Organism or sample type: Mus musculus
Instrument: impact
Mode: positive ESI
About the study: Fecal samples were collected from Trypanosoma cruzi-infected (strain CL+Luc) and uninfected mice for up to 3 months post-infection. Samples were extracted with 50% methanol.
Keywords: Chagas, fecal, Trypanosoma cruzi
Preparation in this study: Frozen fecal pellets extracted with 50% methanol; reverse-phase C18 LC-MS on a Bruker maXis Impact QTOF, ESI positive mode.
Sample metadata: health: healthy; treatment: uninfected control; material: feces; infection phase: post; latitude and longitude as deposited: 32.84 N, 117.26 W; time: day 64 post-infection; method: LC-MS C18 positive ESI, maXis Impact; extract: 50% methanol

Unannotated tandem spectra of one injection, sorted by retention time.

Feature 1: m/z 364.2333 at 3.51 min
m/z | 相対強度
--- | ---
120.0857 | 100
158.1047 | 83
203.1264 | 65
86.1020 | 62
166.0905 | 60
72.0868 | 58
171.1532 | 55
110.0758 | 35
159.0978 | 25
207.1173 | 24
215.1422 | 22
104.0582 | 20
136.0805 | 20
253.1217 | 18
129.1072 | 18
156.0815 | 16
147.1178 | 15
201.1275 | 15

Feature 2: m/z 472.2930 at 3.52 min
m/z | 相対強度
--- | ---
206.1219 | 100
236.1322 | 99
137.0646 | 24
235.1482 | 19
277.1956 | 17
307.2062 | 17
455.2572 | 16
205.1378 | 16
237.1353 | 16
207.1250 | 15
306.2213 | 14
276.2112 | 12
294.2211 | 11
324.2320 | 11
72.0874 | 11
107.0544 | 10
220.1373 | 7
250.1474 | 6

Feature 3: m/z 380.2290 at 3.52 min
m/z | 相対強度
--- | ---
187.1488 | 100
86.1021 | 20
142.1277 | 16
120.0859 | 11
188.1515 | 11
101.0760 | 9
143.1244 | 7
166.0914 | 5
74.0662 | 4
221.1321 | 3
124.1174 | 3
215.1437 | 3
169.1380 | 2

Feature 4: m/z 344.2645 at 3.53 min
m/z | 相対強度
--- | ---
86.1023 | 100
229.1591 | 87
185.1689 | 35
70.0718 | 23
187.1485 | 12
72.0877 | 12
230.1616 | 11
183.1540 | 9
132.1062 | 8
199.1843 | 7
110.0763 | 7
231.1754 | 7
213.1641 | 6
120.0865 | 5
142.1278 | 4
215.1446 | 4
87.1040 | 3
211.1471 | 3

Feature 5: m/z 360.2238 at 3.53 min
m/z | 相対強度
--- | ---
201.1284 | 100
86.1021 | 45
156.1069 | 22
141.1073 | 20
120.0859 | 17
183.1173 | 13
110.0768 | 12
143.1221 | 12
132.1071 | 11
156.0831 | 9
158.1039 | 9
202.1307 | 8
136.0803 | 8
184.1022 | 7
155.1224 | 7
130.0906 | 7
88.0446 | 6
200.1438 | 6

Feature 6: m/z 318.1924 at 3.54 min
m/z | 相対強度
--- | ---
159.0965 | 100
86.1027 | 71
120.0857 | 47
132.0858 | 42
245.1403 | 29
144.0850 | 28
157.1391 | 26
130.0704 | 25
170.0641 | 21
110.0754 | 18
188.0748 | 17
130.0911 | 15
235.1124 | 15
142.0703 | 14
84.0870 | 13
147.1166 | 12
160.0814 | 9
160.0981 | 9

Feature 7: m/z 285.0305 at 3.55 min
m/z | 相対強度
--- | ---
108.0496 | 100
156.0164 | 82
92.0551 | 68
130.0219 | 10
110.0660 | 9
157.0199 | 5
109.0521 | 5
120.0598 | 4
65.0454 | 4
93.0583 | 4
132.0202 | 3
158.0128 | 3

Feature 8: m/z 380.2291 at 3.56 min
m/z | 相対強度
--- | ---
187.1481 | 100
86.1021 | 37
120.0853 | 25
166.0907 | 18
142.1278 | 16
110.0754 | 11
188.1507 | 9
267.1386 | 9
74.0668 | 8
143.1250 | 7
136.0799 | 7
101.0766 | 6
215.1425 | 6
221.1325 | 5
169.1376 | 5
129.1082 | 5
121.0891 | 4
116.0767 | 4

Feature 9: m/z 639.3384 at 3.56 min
m/z | 相対強度
--- | ---
263.1426 | 100
295.1690 | 77
323.1639 | 53
293.1535 | 47
265.1581 | 45
313.1791 | 41
116.0755 | 37
440.2211 | 34
120.0861 | 33
279.1382 | 23
470.2316 | 21
341.1742 | 19
555.2833 | 18
331.1889 | 17
296.1717 | 17
264.1459 | 16
621.3144 | 15
229.1583 | 14

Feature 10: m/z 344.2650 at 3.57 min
m/z | 相対強度
--- | ---
86.1022 | 100
185.1693 | 56
72.0873 | 27
245.1904 | 14
132.1066 | 9
213.1635 | 7
231.1753 | 6
199.1850 | 6
229.1580 | 6
120.0859 | 5
87.1049 | 5
110.0762 | 4
186.1717 | 4
70.0718 | 4
183.1535 | 3

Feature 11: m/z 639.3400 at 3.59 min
m/z | 相対強度
--- | ---
263.1425 | 100
295.1684 | 79
323.1632 | 51
293.1532 | 48
265.1577 | 44
313.1787 | 34
116.0755 | 33
120.0855 | 33
440.2208 | 32
279.1378 | 26
470.2315 | 20
264.1460 | 18
341.1748 | 18
331.1891 | 18
228.1385 | 17
215.1429 | 16
327.2061 | 15
555.2809 | 15

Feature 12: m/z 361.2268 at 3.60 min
m/z | 相対強度
--- | ---
110.0764 | 100
86.1020 | 46
229.1591 | 45
166.0658 | 42
197.1326 | 26
251.1543 | 25
84.0504 | 24
234.1281 | 19
223.1599 | 15
235.1238 | 13
178.1382 | 13
120.0864 | 12
215.1425 | 10
70.0714 | 10
330.1950 | 9
201.1266 | 9
348.2072 | 8
183.1533 | 7

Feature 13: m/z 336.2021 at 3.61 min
m/z | 相対強度
--- | ---
120.0857 | 100
143.1228 | 54
86.1023 | 34
176.1108 | 32
166.0911 | 9
177.1084 | 9
159.0971 | 8
158.1017 | 8
110.0764 | 7
121.0889 | 7
136.0668 | 6
103.0595 | 5
119.0773 | 4
144.1257 | 4
132.1060 | 4
274.1261 | 3
240.1609 | 3
84.0859 | 3

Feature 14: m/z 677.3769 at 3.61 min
m/z | 相対強度
--- | ---
86.1023 | 100
171.1172 | 89
120.0854 | 86
319.1443 | 79
387.2061 | 68
228.1378 | 54
172.0760 | 53
285.1602 | 49
394.1747 | 46
143.1231 | 45
284.2008 | 44
215.1434 | 43
223.1116 | 42
201.1274 | 41
342.1832 | 38
136.0807 | 38
205.1021 | 38
229.1211 | 34

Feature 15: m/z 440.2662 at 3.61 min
m/z | 相対強度
--- | ---
215.1428 | 100
206.1215 | 94
147.0489 | 81
86.1023 | 42
201.0595 | 42
204.1055 | 42
323.0950 | 41
229.1584 | 34
294.2210 | 28
120.0855 | 27
173.1329 | 25
277.1951 | 25
256.0645 | 25
129.1071 | 22
216.1417 | 16
422.1613 | 16
70.0712 | 15
187.1488 | 15

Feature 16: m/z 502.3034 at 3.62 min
m/z | 相対強度
--- | ---
236.1320 | 100
120.0857 | 31
86.1021 | 31
485.2679 | 31
229.1583 | 29
279.1379 | 27
137.0642 | 20
237.1349 | 15
187.1120 | 13
215.1432 | 13
70.0716 | 12
250.1494 | 12
307.2061 | 12
159.0953 | 12
486.2712 | 12
324.2320 | 11
197.1319 | 11
243.1367 | 11

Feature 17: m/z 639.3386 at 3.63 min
m/z | 相対強度
--- | ---
263.1427 | 100
295.1685 | 64
313.1790 | 61
323.1633 | 49
331.1894 | 48
265.1576 | 34
279.1375 | 34
341.1741 | 34
116.0756 | 32
293.1530 | 32
218.1062 | 25
470.2310 | 25
120.0857 | 23
359.1843 | 23
440.2207 | 22
236.1167 | 22
251.1427 | 19
264.1461 | 18

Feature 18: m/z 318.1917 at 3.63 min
m/z | 相対強度
--- | ---
159.0962 | 100
132.0856 | 37
144.0854 | 32
170.0642 | 17
130.0699 | 14
160.0992 | 10
142.0695 | 7
301.1579 | 6
133.0882 | 3
145.0879 | 2
86.1026 | 2

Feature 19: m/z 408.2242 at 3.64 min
m/z | 相対強度
--- | ---
136.0803 | 100
120.0854 | 78
86.1021 | 65
215.1430 | 57
166.0909 | 32
197.1328 | 22
102.0596 | 15
249.1640 | 14
137.0838 | 10
231.1159 | 9
84.0500 | 9
110.0763 | 9
143.1233 | 9
157.1376 | 6
249.1277 | 6
159.0973 | 6
121.0895 | 6
129.0717 | 6

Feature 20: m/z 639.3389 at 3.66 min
m/z | 相対強度
--- | ---
263.1427 | 100
295.1689 | 70
313.1792 | 63
323.1636 | 49
331.1897 | 49
265.1581 | 41
116.0757 | 35
293.1532 | 34
341.1742 | 34
279.1376 | 33
218.1063 | 29
236.1167 | 25
470.2313 | 25
120.0858 | 25
440.2208 | 22
251.1427 | 22
359.1846 | 22
264.1458 | 18

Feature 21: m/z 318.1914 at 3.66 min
m/z | 相対強度
--- | ---
159.0965 | 100
132.0857 | 38
144.0857 | 32
170.0650 | 16
130.0701 | 15
160.0990 | 8
142.0701 | 8
301.1589 | 6
133.0884 | 4
86.1022 | 3
145.0889 | 3
117.0629 | 2
115.0592 | 2
120.0864 | 2

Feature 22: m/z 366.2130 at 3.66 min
m/z | 相対強度
--- | ---
173.1332 | 100
120.0858 | 34
86.1019 | 30
128.1121 | 13
166.0911 | 10
174.1362 | 6
207.1164 | 6
136.0803 | 4
201.1270 | 4
87.0611 | 3
110.0758 | 3
84.0867 | 3
162.0958 | 2
87.1060 | 2

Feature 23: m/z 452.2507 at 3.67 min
m/z | 相対強度
--- | ---
146.0857 | 100
100.0810 | 37
259.1694 | 22
120.0856 | 22
86.1019 | 19
147.0884 | 9
166.0915 | 8
201.1287 | 7
156.0715 | 7
110.0758 | 7
213.1633 | 6
241.1583 | 6
229.1595 | 5
136.0803 | 5
143.1226 | 5
239.1793 | 4
159.0968 | 4
169.1381 | 4

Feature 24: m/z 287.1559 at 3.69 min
m/z | 相対強度
--- | ---
215.1292 | 100
216.1323 | 9
158.0649 | 5
120.0857 | 4
110.0772 | 4
92.0560 | 4
84.0873 | 3
132.0872 | 3
156.0172 | 3
156.0815 | 2
86.1026 | 2
130.0692 | 2
147.1228 | 2
215.0804 | 2

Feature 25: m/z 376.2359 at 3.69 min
m/z | 相対強度
--- | ---
86.1022 | 100
172.1197 | 93
217.1409 | 91
185.1690 | 68
120.0853 | 47
104.0581 | 26
166.0908 | 21
72.0876 | 18
229.1582 | 18
263.1434 | 16
169.1383 | 15
173.1236 | 11
213.1644 | 10
218.1429 | 10
265.1576 | 9
70.0714 | 9
132.0855 | 7
187.0923 | 6

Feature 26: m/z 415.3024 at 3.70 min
m/z | 相対強度
--- | ---
86.1025 | 100
157.1384 | 96
143.1229 | 56
229.1589 | 45
171.1172 | 43
185.1328 | 42
120.0847 | 27
245.1894 | 21
72.0875 | 17
185.1688 | 14
110.0759 | 14
132.1068 | 14
207.1163 | 14
231.1736 | 12
70.0720 | 10
158.1416 | 10
162.0600 | 8
159.0957 | 7

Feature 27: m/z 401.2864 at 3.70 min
m/z | 相対強度
--- | ---
229.1592 | 100
143.1226 | 90
86.1021 | 66
171.1174 | 29
70.0719 | 24
129.1075 | 22
120.0860 | 19
230.1611 | 13
110.0766 | 12
72.0869 | 11
132.1059 | 11
157.1026 | 10
231.1719 | 9
136.0806 | 8
281.0954 | 7
183.1536 | 7
116.0754 | 7
185.1691 | 7

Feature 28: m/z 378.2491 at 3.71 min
m/z | 相対強度
--- | ---
120.0856 | 100
86.1023 | 63
185.1693 | 36
176.1115 | 23
172.1203 | 22
217.1397 | 20
229.1588 | 16
72.0870 | 13
187.1488 | 10
166.0907 | 10
221.1316 | 10
70.0714 | 8
121.0891 | 7
132.1069 | 7
104.0583 | 7
233.1554 | 6
265.1579 | 6
169.1387 | 5

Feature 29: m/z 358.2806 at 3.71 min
m/z | 相対強度
--- | ---
86.1020 | 100
199.1854 | 34
245.1905 | 10
120.0862 | 6
289.1652 | 6
110.0758 | 4
87.1059 | 3
227.1787 | 3
132.1058 | 2
84.0872 | 2
69.0762 | 2

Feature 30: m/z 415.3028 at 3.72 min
m/z | 相対強度
--- | ---
86.1025 | 100
157.1385 | 98
143.1224 | 61
185.1332 | 45
171.1177 | 38
228.0520 | 28
72.0873 | 26
245.1909 | 25
120.0853 | 23
229.1584 | 21
231.1740 | 14
132.1068 | 14
185.1685 | 12
199.1850 | 12
158.1404 | 11
159.0960 | 10
110.0762 | 9
141.1065 | 9

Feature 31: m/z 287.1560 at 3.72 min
m/z | 相対強度
--- | ---
215.1294 | 100
216.1331 | 12
285.2312 | 11
267.2183 | 8
120.0862 | 6
86.1029 | 5
156.0832 | 5
110.0758 | 4
130.0690 | 4
84.0882 | 4
191.1113 | 3
107.0905 | 3
93.0759 | 3
123.0493 | 3
160.0336 | 3
121.0931 | 3
137.0654 | 3
210.1523 | 2

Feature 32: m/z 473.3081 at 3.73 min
m/z | 相対強度
--- | ---
187.1485 | 100
120.0858 | 41
215.1435 | 36
116.0756 | 33
263.1430 | 32
86.1021 | 11
243.1375 | 5
247.1147 | 5
142.1272 | 4
188.1514 | 4
143.1226 | 4
101.0761 | 4
201.1276 | 4
229.1581 | 3
159.0962 | 3
70.0718 | 3
197.1335 | 3
199.1848 | 3

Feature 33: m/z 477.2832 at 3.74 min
m/z | 相対強度
--- | ---
187.1485 | 100
120.0858 | 40
116.0757 | 32
263.1428 | 30
215.1431 | 29
188.1516 | 12
86.1021 | 7
264.1459 | 6
142.1274 | 5
121.0887 | 4
101.0761 | 4
216.1458 | 4
143.1230 | 3
117.0787 | 2
362.2115 | 2

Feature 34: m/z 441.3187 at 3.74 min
m/z | 相対強度
--- | ---
229.1585 | 100
120.0859 | 32
86.1024 | 22
185.1691 | 19
70.0715 | 19
230.1619 | 14
215.1436 | 10
183.1534 | 8
169.1378 | 8
206.1217 | 7
187.1477 | 7
249.1270 | 7
136.0806 | 7
213.1646 | 6
231.1171 | 5
173.1326 | 5
72.0875 | 5
225.0949 | 5

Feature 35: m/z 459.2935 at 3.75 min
m/z | 相対強度
--- | ---
201.1272 | 100
187.1122 | 98
86.1024 | 92
200.1433 | 36
215.1066 | 33
120.0857 | 29
245.1893 | 27
229.1212 | 25
229.1593 | 22
143.1225 | 22
263.1447 | 21
72.0872 | 19
136.0797 | 18
169.1009 | 15
183.1180 | 15
231.1754 | 15
70.0715 | 15
197.1333 | 14

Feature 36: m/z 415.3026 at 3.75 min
m/z | 相対強度
--- | ---
120.0858 | 100
86.1022 | 96
221.1321 | 64
199.1844 | 37
157.1376 | 31
143.1228 | 27
176.1116 | 22
222.1341 | 21
159.0979 | 21
171.1173 | 18
185.1334 | 18
413.2528 | 16
158.1019 | 14
110.0766 | 13
229.1594 | 13
72.0872 | 12
101.0757 | 12
302.1530 | 12

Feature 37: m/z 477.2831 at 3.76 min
m/z | 相対強度
--- | ---
187.1484 | 100
120.0857 | 42
116.0757 | 33
263.1427 | 28
215.1431 | 28
188.1516 | 12
86.1020 | 7
264.1457 | 5
142.1274 | 5
121.0889 | 4
101.0764 | 4
216.1464 | 4
143.1232 | 3

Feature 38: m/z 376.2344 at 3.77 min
m/z | 相対強度
--- | ---
120.0858 | 100
263.1425 | 46
217.1403 | 22
172.1194 | 19
70.0716 | 15
86.1019 | 14
219.1527 | 12
279.1741 | 8
104.0582 | 8
229.1601 | 7
72.0872 | 7
264.1459 | 6
121.0882 | 6
183.1527 | 4
169.1389 | 4
185.1687 | 3
132.1071 | 3
166.0911 | 3

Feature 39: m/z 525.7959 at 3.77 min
m/z | 相対強度
--- | ---
200.1435 | 100
86.1026 | 95
136.0806 | 94
244.1327 | 79
110.0764 | 75
120.0861 | 63
215.1427 | 46
263.1429 | 39
229.1582 | 37
183.1166 | 34
155.1216 | 34
201.1274 | 32
141.1075 | 27
157.1387 | 24
118.0909 | 24
166.0908 | 23
312.1591 | 23
217.0854 | 23

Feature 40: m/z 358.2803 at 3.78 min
m/z | 相対強度
--- | ---
86.1022 | 100
199.1848 | 45
245.1898 | 22
227.1792 | 6
132.1072 | 5
87.1051 | 5
120.0862 | 5
200.1872 | 4
110.0764 | 2

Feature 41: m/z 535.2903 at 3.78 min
m/z | 相対強度
--- | ---
245.1533 | 100
263.1429 | 73
132.0705 | 55
116.0755 | 52
120.0858 | 48
225.1638 | 43
273.1483 | 39
253.1580 | 23
86.1018 | 22
246.1565 | 15
136.0809 | 15
130.0915 | 15
243.1744 | 14
264.1457 | 12
279.1371 | 10
112.0804 | 8
173.1335 | 8
159.0957 | 6

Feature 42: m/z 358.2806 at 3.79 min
m/z | 相対強度
--- | ---
86.1021 | 100
199.1848 | 34
245.1900 | 15
227.1803 | 5
132.1067 | 5
87.1051 | 4
200.1873 | 3
120.0859 | 3
69.0758 | 2

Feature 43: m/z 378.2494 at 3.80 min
m/z | 相対強度
--- | ---
120.0859 | 100
86.1020 | 42
185.1690 | 36
72.0868 | 16
263.1429 | 14
166.0908 | 13
217.1399 | 12
279.1742 | 11
121.0888 | 10
229.1596 | 9
219.1544 | 9
172.1200 | 9
70.0714 | 9
159.0960 | 5
213.1641 | 5
264.1471 | 4
186.1711 | 4
103.0600 | 3

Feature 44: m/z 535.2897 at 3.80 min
m/z | 相対強度
--- | ---
245.1534 | 100
263.1433 | 85
132.0703 | 61
120.0860 | 55
116.0755 | 53
225.1643 | 38
273.1485 | 38
253.1580 | 27
86.1022 | 23
130.0913 | 19
243.1745 | 16
264.1464 | 15
136.0805 | 14
246.1562 | 14
112.0806 | 12
187.1486 | 10
215.1436 | 10
159.0950 | 9

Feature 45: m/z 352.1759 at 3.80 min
m/z | 相対強度
--- | ---
159.0957 | 100
144.0854 | 38
132.0859 | 34
120.0852 | 31
110.0765 | 31
130.0701 | 25
170.0651 | 21
86.1014 | 18
146.0651 | 17
160.0990 | 9
142.0692 | 8
195.0938 | 8
335.1441 | 6
130.0913 | 6
133.0877 | 6
223.1570 | 5
341.1324 | 5
167.0985 | 5

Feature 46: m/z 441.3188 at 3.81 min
m/z | 相対強度
--- | ---
120.0859 | 100
229.1584 | 67
86.1020 | 51
185.1687 | 41
136.0804 | 41
277.1232 | 20
213.1642 | 20
249.1276 | 18
199.1851 | 16
169.1381 | 14
166.0900 | 14
110.0767 | 13
70.0720 | 13
231.1165 | 12
422.1620 | 11
137.0645 | 11
183.1533 | 11
227.1798 | 11

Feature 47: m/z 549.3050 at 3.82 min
m/z | 相対強度
--- | ---
146.0860 | 100
259.1691 | 68
263.1427 | 48
287.1641 | 35
116.0756 | 32
120.0857 | 28
239.1787 | 23
100.0808 | 14
159.0963 | 13
260.1717 | 11
267.1742 | 10
86.1019 | 9
264.1457 | 9
147.0887 | 9
288.1663 | 5
241.1593 | 5
434.2308 | 5
301.1583 | 4

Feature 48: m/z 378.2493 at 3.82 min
m/z | 相対強度
--- | ---
120.0858 | 100
86.1016 | 40
229.1587 | 28
185.1693 | 24
263.1429 | 18
159.0958 | 16
72.0880 | 16
217.1400 | 12
70.0719 | 10
149.0649 | 10
121.0890 | 10
110.0765 | 9
170.0648 | 7
187.1501 | 7
219.1523 | 7
153.0590 | 6
132.0855 | 6
171.0687 | 6

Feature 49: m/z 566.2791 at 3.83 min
m/z | 相対強度
--- | ---
130.0703 | 100
159.0962 | 98
235.1223 | 44
233.1533 | 43
331.1549 | 32
110.0761 | 31
86.1023 | 28
120.0864 | 25
215.1436 | 25
234.1388 | 23
162.0808 | 21
136.0805 | 21
212.1073 | 20
132.1067 | 19
200.1430 | 18
227.1071 | 16
263.1403 | 14
358.1996 | 14

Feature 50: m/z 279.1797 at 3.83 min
m/z | 相対強度
--- | ---
120.0858 | 100
86.1022 | 94
166.0902 | 24
103.0601 | 7
121.0897 | 6
84.0866 | 5
93.0738 | 5
69.0769 | 5
87.1025 | 4
91.0585 | 4
110.0765 | 4
133.1088 | 4

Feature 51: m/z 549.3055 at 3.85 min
m/z | 相対強度
--- | ---
146.0860 | 100
259.1691 | 69
263.1430 | 38
287.1643 | 32
116.0756 | 28
120.0859 | 23
100.0810 | 15
239.1797 | 13
260.1727 | 10
86.1023 | 8
264.1463 | 7
147.0892 | 7
288.1675 | 5
267.1743 | 4
241.1583 | 4
434.2318 | 4
213.1638 | 4
159.0960 | 3

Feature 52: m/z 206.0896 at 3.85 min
m/z | 相対強度
--- | ---
146.0648 | 100
128.0545 | 32
132.0487 | 14
147.0674 | 7
118.0703 | 4
129.0548 | 3

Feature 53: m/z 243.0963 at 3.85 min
m/z | 相対強度
--- | ---
172.0915 | 100
198.0707 | 88
216.0808 | 75
170.0757 | 27
145.0813 | 18
200.0859 | 15
173.0947 | 9
130.0700 | 9
199.0731 | 8
217.0850 | 7
190.1014 | 5
103.0594 | 5
157.0700 | 4
118.0695 | 3
171.0788 | 3
182.0759 | 2
146.0849 | 2
199.1042 | 2

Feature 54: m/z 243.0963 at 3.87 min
m/z | 相対強度
--- | ---
172.0914 | 100
198.0702 | 74
216.0802 | 69
170.0757 | 26
145.0804 | 21
200.0858 | 11
130.0698 | 10
199.0739 | 10
173.0933 | 9
118.0699 | 7
103.0593 | 6
217.0836 | 6
157.0716 | 6
190.1003 | 5
171.0779 | 3
197.0864 | 3
225.0815 | 2
146.0838 | 2

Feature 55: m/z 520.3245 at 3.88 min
m/z | 相対強度
--- | ---
143.1231 | 100
120.0857 | 92
86.1021 | 79
171.1169 | 77
227.1056 | 77
270.1852 | 54
318.1794 | 41
199.1836 | 41
199.1129 | 40
431.2654 | 30
204.1370 | 26
185.1693 | 23
263.1433 | 23
211.1468 | 22
136.0802 | 21
72.0873 | 21
340.1865 | 20
116.0754 | 19

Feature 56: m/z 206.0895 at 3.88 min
m/z | 相対強度
--- | ---
146.0645 | 100
128.0540 | 41
132.0490 | 13
147.0677 | 3
107.0534 | 3
118.0702 | 3
129.0547 | 2
162.0574 | 2

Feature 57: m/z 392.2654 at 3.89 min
m/z | 相対強度
--- | ---
86.1019 | 100
159.0961 | 90
199.1845 | 49
130.0700 | 22
132.0855 | 22
120.0859 | 20
170.0632 | 18
245.0954 | 13
160.0984 | 13
144.0851 | 13
180.1051 | 11
188.0745 | 10
279.1738 | 10
166.0888 | 9
142.0708 | 8
146.0648 | 8
227.1781 | 7
87.1056 | 6

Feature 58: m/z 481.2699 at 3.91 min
m/z | 相対強度
--- | ---
356.2459 | 100
173.1327 | 72
120.0856 | 48
126.0272 | 46
231.1625 | 38
187.1472 | 37
86.1023 | 31
201.1264 | 27
85.0346 | 26
357.2493 | 22
302.1466 | 21
180.1063 | 20
269.1782 | 19
110.0762 | 18
320.1565 | 15
355.2631 | 15
166.0909 | 15
149.1372 | 14

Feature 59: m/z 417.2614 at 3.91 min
m/z | 相対強度
--- | ---
159.0965 | 100
86.1021 | 73
143.1223 | 50
188.0743 | 39
120.0859 | 28
127.0915 | 25
301.1584 | 23
171.1180 | 21
130.0710 | 21
170.0634 | 21
144.0859 | 19
132.0864 | 15
185.1690 | 14
141.1071 | 14
187.0912 | 13
160.0988 | 13
229.1589 | 12
110.0772 | 11

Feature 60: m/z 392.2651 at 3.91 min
m/z | 相対強度
--- | ---
120.0860 | 100
86.1021 | 81
159.0951 | 53
130.0697 | 31
199.1845 | 28
110.0765 | 18
132.0855 | 17
279.1758 | 17
146.0664 | 16
201.1275 | 16
180.1073 | 15
233.1682 | 15
188.0766 | 13
109.1056 | 13
170.0655 | 13
116.0762 | 12
377.2807 | 11
171.0971 | 11
